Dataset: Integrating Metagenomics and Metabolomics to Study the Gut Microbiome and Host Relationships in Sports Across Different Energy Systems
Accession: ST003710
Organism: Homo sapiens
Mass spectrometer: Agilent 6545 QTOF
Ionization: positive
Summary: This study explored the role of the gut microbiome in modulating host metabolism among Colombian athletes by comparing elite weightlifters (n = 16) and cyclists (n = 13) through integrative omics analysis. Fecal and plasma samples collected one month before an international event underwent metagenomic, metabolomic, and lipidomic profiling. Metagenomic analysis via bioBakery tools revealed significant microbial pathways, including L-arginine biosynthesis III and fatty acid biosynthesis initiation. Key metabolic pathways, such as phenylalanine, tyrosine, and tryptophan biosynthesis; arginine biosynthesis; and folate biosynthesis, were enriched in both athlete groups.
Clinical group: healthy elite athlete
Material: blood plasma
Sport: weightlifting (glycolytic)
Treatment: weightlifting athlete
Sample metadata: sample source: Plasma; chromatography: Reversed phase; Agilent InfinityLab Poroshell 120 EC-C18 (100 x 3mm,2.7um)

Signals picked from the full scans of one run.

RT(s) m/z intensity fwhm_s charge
1065 149.045 1.3e4 13 -
1065 824.556 9.1e3 23 -
1066 782.574 1.4e6 49 1
1066 804.554 1.6e5 22 1
1066 706.540 1.9e4 34 1
1067 783.641 8.1e4 46 1
1067 769.595 5.3e4 75 1
1067 820.527 2.6e4 22 1
1068 782.688 1.6e4 5 -
1069 742.576 2.7e4 57 -
1070 619.492 1.6e4 11 1
1071 794.608 9.2e4 31 1
1071 281.248 1.1e4 9 1
1071 369.352 1.0e4 29 1
1074 100.957 2.2e4 23 -
1075 116.972 1.0e4 25 -
1076 85.943 1.2e4 39 -
1076 615.456 1.1e4 9 2
1076 860.498 9.0e3 19 1
1077 884.497 1.3e4 18 1
1079 75.946 2.8e4 30 -
1079 57.935 1.2e4 19 -
1080 98.961 5.4e4 24 -
1082 732.555 1.7e4 34 -
1082 478.330 1.3e4 21 -
1084 77.941 1.2e4 27 -
1140 453.785 1.7e4 38 -
1140 363.789 9.4e3 54 -
1144 71.929 3.6e4 83 -
1146 89.940 1.6e4 85 -
1165 87.924 9.1e3 68 -
1166 113.964 1.9e4 56 -
1167 72.937 2.5e5 62 1
1167 246.862 1.3e4 24 -
1167 106.942 1.3e4 56 -
1169 99.948 1.2e5 50 -
1169 90.948 6.6e4 69 -
1169 81.938 3.8e4 49 -
1169 70.942 1.8e4 60 -
1172 88.932 4.4e4 58 -
1172 73.945 4.0e4 75 -
1173 55.935 1.8e4 75 -
1175 190.872 1.2e4 56 1
1177 105.935 2.8e4 73 -
